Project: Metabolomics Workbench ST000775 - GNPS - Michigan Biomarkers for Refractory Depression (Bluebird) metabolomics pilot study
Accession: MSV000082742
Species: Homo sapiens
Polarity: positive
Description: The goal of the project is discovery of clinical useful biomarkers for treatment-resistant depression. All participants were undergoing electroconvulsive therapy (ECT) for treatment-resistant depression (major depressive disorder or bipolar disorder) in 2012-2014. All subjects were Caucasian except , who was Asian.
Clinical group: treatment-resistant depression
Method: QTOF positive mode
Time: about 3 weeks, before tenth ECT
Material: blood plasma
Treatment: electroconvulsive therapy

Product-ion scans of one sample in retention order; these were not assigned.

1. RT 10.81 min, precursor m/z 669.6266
data = [(369.3506, 232), (370.3544, 841), (371.3582, 1000), (372.3608, 465), (669.6264, 604)]

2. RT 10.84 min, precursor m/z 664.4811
data = [(369.3530, 1000), (552.3331, 45), (608.3862, 80)]

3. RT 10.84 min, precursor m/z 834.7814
data = [(345.2133, 44), (535.4963, 192), (537.5223, 584), (549.4943, 62), (561.5219, 745), (563.5325, 295), (575.5021, 217), (577.5132, 70), (589.5604, 70), (591.5747, 39), (774.5460, 49), (774.5822, 158), (817.7550, 74), (834.7773, 1000)]

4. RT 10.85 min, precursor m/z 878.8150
data = [(265.2529, 50), (551.5023, 95), (577.5153, 953), (579.5300, 920), (605.5461, 1000), (861.7897, 84), (875.9988, 62), (878.8102, 661)]

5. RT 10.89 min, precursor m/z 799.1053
data = [(217.0176, 611), (411.0470, 1000), (605.0712, 357), (799.1047, 182)]

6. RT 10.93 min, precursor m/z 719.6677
data = [(147.1168, 46), (369.3509, 1000), (370.3558, 259)]

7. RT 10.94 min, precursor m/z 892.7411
data = [(565.5161, 68), (577.5167, 202), (579.5310, 84), (591.5336, 999), (593.5485, 1000), (605.5491, 928), (619.5639, 362)]

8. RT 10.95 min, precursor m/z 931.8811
data = [(601.5162, 164), (602.5208, 281), (603.5313, 280), (604.5363, 503), (605.5491, 113), (606.5535, 190), (629.5472, 189), (630.5522, 408), (631.5635, 494), (632.5688, 1000), (633.5780, 215), (634.5834, 463), (658.5826, 152), (914.8240, 196)]

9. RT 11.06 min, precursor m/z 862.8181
data = [(561.5223, 58), (563.5355, 817), (565.5536, 345), (575.5016, 97), (577.5172, 144), (589.5514, 857), (591.5670, 83), (603.5333, 94), (845.7902, 153), (862.8083, 1000)]

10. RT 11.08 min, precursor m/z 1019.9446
data = [(369.3518, 334), (579.5414, 22), (607.5714, 15), (651.6155, 14), (737.6954, 33), (937.8180, 102), (1019.9473, 1000)]

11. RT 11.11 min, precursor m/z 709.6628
data = [(59.0628, 1000), (133.0887, 81), (177.1118, 74), (195.0358, 128), (221.1392, 109), (369.3561, 156), (370.3495, 109), (410.3809, 156), (412.4091, 69), (594.5449, 106), (606.0577, 120), (649.4620, 110), (649.5767, 83), (700.9582, 79)]

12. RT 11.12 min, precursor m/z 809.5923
data = [(184.0712, 35), (321.2088, 70), (369.3522, 237), (381.2304, 73), (538.4908, 25), (749.5736, 612), (750.5332, 29), (750.5789, 29), (809.5902, 1000)]

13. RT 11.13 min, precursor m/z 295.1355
data = [(116.9684, 569), (134.9786, 69), (195.0364, 1000), (237.0840, 960)]

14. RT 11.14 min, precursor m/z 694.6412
data = [(369.3500, 290), (579.5340, 1000), (694.6476, 96)]

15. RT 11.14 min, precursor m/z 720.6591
data = [(369.3528, 1000), (579.5273, 137), (605.5620, 45), (661.5785, 225), (661.6194, 51), (720.6663, 599)]

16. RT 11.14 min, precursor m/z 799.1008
data = [(217.0177, 573), (411.0466, 1000), (587.0650, 41), (605.0724, 350), (799.1097, 185)]

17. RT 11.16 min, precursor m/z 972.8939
data = [(601.5178, 84), (603.5328, 141), (673.6074, 389), (675.6242, 106), (699.6254, 17), (955.8544, 18), (972.8884, 1000)]

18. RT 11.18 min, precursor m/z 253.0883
data = [(59.0632, 420), (116.9685, 762), (134.9793, 61), (195.0368, 1000), (253.0893, 127)]

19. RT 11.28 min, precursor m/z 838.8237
data = [(537.5204, 250), (551.5043, 162), (565.5500, 1000), (579.5383, 104), (761.5033, 58), (778.6156, 56), (821.7870, 116)]

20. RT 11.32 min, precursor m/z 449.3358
data = [(59.0626, 685), (116.9692, 82), (195.0382, 335), (196.0373, 51), (197.0409, 75), (217.0194, 76), (253.0885, 82), (254.1144, 51), (328.9742, 56), (368.3434, 70), (387.0977, 70), (404.9929, 74), (432.2886, 69), (449.3404, 1000)]

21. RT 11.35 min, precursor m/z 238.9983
data = [(77.0382, 86), (80.9483, 129), (105.0328, 223), (116.9685, 1000), (117.9699, 355), (118.9738, 51), (135.9828, 54), (154.9938, 72), (163.0793, 522), (180.9834, 164), (195.0370, 136), (196.0405, 305), (197.0430, 433), (239.0011, 695)]

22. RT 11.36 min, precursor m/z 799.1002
data = [(217.0182, 646), (411.0487, 1000), (605.0742, 324), (799.1052, 146)]

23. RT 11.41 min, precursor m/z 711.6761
data = [(59.0625, 343), (217.0182, 50), (370.3717, 49), (494.3761, 19), (494.4499, 157), (517.3772, 96), (566.8854, 40), (693.4794, 97), (693.6837, 112), (694.4812, 67), (711.6674, 1000)]

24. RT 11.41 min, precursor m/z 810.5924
data = [(184.0727, 104), (369.3617, 21), (537.4869, 116), (551.4968, 48), (565.5075, 20), (627.5266, 13), (725.5872, 12), (750.5423, 16), (750.5882, 37), (751.5224, 16), (751.5486, 13), (751.5803, 11), (775.6283, 11), (810.5966, 1000)]

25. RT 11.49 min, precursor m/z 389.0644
data = [(116.9684, 278), (134.9784, 45), (195.0366, 1000), (371.0547, 201), (389.0655, 69)]

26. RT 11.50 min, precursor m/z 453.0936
data = [(217.0184, 306), (259.0642, 1000), (453.0945, 255)]

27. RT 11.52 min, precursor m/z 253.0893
data = [(59.0630, 452), (116.9685, 787), (134.9782, 73), (195.0362, 1000), (253.0888, 136)]

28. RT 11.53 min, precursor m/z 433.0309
data = [(116.9706, 67), (149.0224, 60), (195.0359, 271), (196.0378, 93), (217.0181, 161), (237.0802, 113), (238.0867, 216), (239.0029, 1000), (239.0883, 342), (263.0576, 49), (268.9999, 59), (314.9763, 122), (345.0695, 79), (372.9485, 54)]

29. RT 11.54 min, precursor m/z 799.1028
data = [(217.0176, 598), (411.0468, 1000), (587.0617, 44), (605.0727, 331), (799.1017, 174)]

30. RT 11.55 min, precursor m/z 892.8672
data = [(323.0986, 76), (369.3537, 80), (575.3680, 64), (577.5108, 149), (591.5672, 281), (593.5861, 918), (605.5475, 107), (619.5978, 1000), (621.6244, 95), (647.6421, 188), (827.6489, 183), (845.6624, 56), (857.7104, 202), (875.8422, 229)]

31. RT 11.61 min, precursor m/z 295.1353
data = [(116.9682, 580), (134.9781, 73), (195.0358, 1000), (196.0397, 41), (237.0828, 998), (295.1388, 43)]

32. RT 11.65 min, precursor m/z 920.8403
data = [(369.3505, 109), (623.5738, 1000), (647.5718, 128), (920.8422, 772)]

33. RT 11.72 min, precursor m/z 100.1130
data = [(53.0415, 40), (55.0570, 1000), (83.0869, 755), (100.1130, 625)]

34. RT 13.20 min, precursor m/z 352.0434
data = [(59.0630, 55), (146.8732, 184), (148.8887, 245), (195.0348, 85), (232.9822, 1000), (250.9928, 144), (292.0237, 78), (293.0034, 643), (311.0169, 94), (352.0414, 139)]

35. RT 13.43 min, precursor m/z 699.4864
data = [(579.5312, 202), (601.5143, 282), (639.1392, 12), (682.5450, 11), (699.4926, 1000)]

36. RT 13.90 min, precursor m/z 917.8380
data = [(59.0630, 1000), (612.8829, 188), (681.5808, 198), (723.5000, 204), (723.5995, 272), (822.4459, 217), (822.4722, 579), (832.5508, 219), (832.6017, 292), (835.6566, 803), (852.5047, 443), (852.5459, 221), (857.5435, 222), (882.5935, 675)]

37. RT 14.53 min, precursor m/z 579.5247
data = [(59.0631, 11), (195.0375, 55), (217.0188, 10), (238.9989, 17), (253.0852, 15), (253.2449, 6), (259.0623, 8), (343.2162, 7), (385.1779, 42), (385.2123, 18), (385.2396, 12), (385.2817, 25), (519.1660, 7), (579.5319, 1000)]

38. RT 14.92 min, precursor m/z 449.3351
data = [(59.0628, 746), (116.9680, 56), (195.0356, 187), (196.0383, 67), (232.9806, 62), (238.9989, 84), (254.9742, 42), (328.9780, 42), (344.9770, 71), (345.0289, 47), (361.0307, 107), (387.0844, 75), (388.9854, 67), (449.3412, 1000)]

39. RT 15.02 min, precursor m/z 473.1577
data = [(116.9679, 167), (195.0360, 854), (237.0828, 1000), (279.0911, 124), (390.9691, 52), (412.9604, 52), (473.1569, 250)]

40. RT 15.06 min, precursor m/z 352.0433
data = [(146.8726, 194), (148.8886, 236), (195.0374, 63), (232.9174, 64), (232.9823, 1000), (237.0809, 54), (250.9929, 193), (292.0199, 77), (293.0041, 750), (311.0128, 112), (352.0396, 199)]

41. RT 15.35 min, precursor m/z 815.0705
data = [(184.0729, 49), (232.9882, 66), (324.9095, 48), (427.0117, 551), (445.0217, 45), (603.0284, 1000), (621.0403, 909), (797.0579, 636), (815.0687, 494)]

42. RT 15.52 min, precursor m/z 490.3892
data = [(100.1130, 476), (116.9685, 85), (195.0358, 497), (196.0403, 240), (237.0844, 631), (238.0857, 750), (295.1347, 80), (296.1372, 169), (342.0146, 59), (430.0096, 163), (432.1114, 46), (432.1284, 41), (455.3454, 178), (490.3909, 1000)]

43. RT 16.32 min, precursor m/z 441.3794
data = [(59.0618, 473), (182.9958, 284), (195.0356, 230), (217.0173, 577), (232.9874, 247), (260.9561, 328), (261.0288, 1000), (314.9880, 207), (320.9612, 370), (321.0511, 425), (364.1971, 210), (380.9514, 510), (381.0124, 866), (383.3055, 559)]

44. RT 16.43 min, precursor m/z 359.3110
data = [(217.0173, 504), (227.0595, 111), (232.9833, 75), (238.9996, 760), (240.9901, 122), (254.9814, 106), (256.9656, 198), (257.9657, 200), (298.9508, 304), (299.0138, 565), (299.0627, 75), (314.9603, 96), (341.3062, 171), (342.0961, 1000)]

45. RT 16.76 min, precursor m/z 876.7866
data = [(577.5172, 538), (603.5297, 346), (605.5462, 26), (876.7974, 1000)]

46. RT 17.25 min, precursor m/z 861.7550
data = [(59.0626, 49), (195.0401, 20), (530.1795, 17), (667.5504, 24), (721.4648, 10), (801.4383, 139), (801.4971, 27), (801.5450, 11), (801.6004, 48), (801.8248, 11), (861.7606, 1000)]

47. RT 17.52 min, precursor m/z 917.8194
data = [(59.0626, 66), (195.0448, 9), (753.8859, 8), (822.4330, 11), (822.4836, 8), (852.5163, 11), (882.5513, 11), (917.8273, 1000)]

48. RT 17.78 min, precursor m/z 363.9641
data = [(98.9769, 267), (170.1283, 1000), (199.9761, 470), (217.0226, 188), (243.9835, 359), (256.9635, 246), (262.9822, 269), (278.9492, 320), (322.9897, 758), (329.2429, 371), (329.2567, 209), (347.0048, 214), (347.1382, 214), (363.9643, 268)]

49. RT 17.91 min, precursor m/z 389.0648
data = [(116.9684, 298), (134.9785, 43), (195.0363, 1000), (371.0536, 218), (389.0650, 68)]

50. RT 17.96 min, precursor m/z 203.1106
data = [(82.9985, 1000), (101.0088, 907), (111.0045, 108), (119.0190, 76), (125.0242, 47), (125.0707, 78), (143.0196, 248), (143.0357, 59), (143.0560, 740), (155.0798, 65), (161.0657, 141), (167.0809, 123), (185.0918, 99), (203.1097, 293)]

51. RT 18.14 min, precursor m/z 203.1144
data = [(82.9988, 974), (101.0090, 1000), (102.9701, 68), (111.0048, 123), (119.0217, 97), (125.0251, 62), (125.0728, 81), (143.0178, 320), (143.0335, 80), (143.0557, 890), (161.0299, 58), (161.0677, 137), (167.0810, 106), (185.0922, 147)]

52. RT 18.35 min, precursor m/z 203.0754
data = [(82.9987, 1000), (101.0086, 970), (102.9694, 44), (111.0048, 91), (119.0190, 76), (125.0252, 46), (143.0194, 370), (143.0549, 735), (161.0305, 50), (161.0640, 141), (167.0826, 72), (185.0902, 48), (203.0755, 94)]

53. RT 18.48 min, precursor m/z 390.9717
data = [(146.8723, 123), (149.0230, 493), (195.0318, 92), (214.9551, 354), (232.9802, 130), (232.9917, 90), (256.9671, 111), (304.8631, 238), (306.8743, 115), (330.8692, 143), (331.0373, 412), (372.9423, 76), (373.0540, 171), (390.9734, 1000)]

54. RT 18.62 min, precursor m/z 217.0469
data = [(54.9875, 53), (98.9757, 1000), (114.9178, 42), (157.0182, 229), (158.0120, 560)]

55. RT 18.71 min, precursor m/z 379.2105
data = [(154.9328, 102), (172.9434, 79), (196.9426, 115), (214.9536, 1000), (232.9653, 72), (256.9649, 233), (256.9993, 124), (257.9690, 50), (258.9629, 356), (275.0115, 70), (276.9659, 55), (319.0031, 79)]

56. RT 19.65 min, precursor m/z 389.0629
data = [(116.9683, 286), (134.9784, 45), (195.0356, 1000), (371.0536, 212), (389.0648, 81)]

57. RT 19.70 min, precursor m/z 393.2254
data = [(71.0867, 43), (149.0229, 1000), (150.0287, 63), (167.0328, 112), (195.0359, 150), (232.9819, 156), (256.9692, 66), (271.9410, 84), (272.9458, 330), (286.9755, 69), (293.0048, 149), (374.9462, 139), (376.2595, 387), (376.2862, 99)]

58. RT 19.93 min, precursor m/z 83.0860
data = [(55.0574, 1000), (83.0856, 388)]
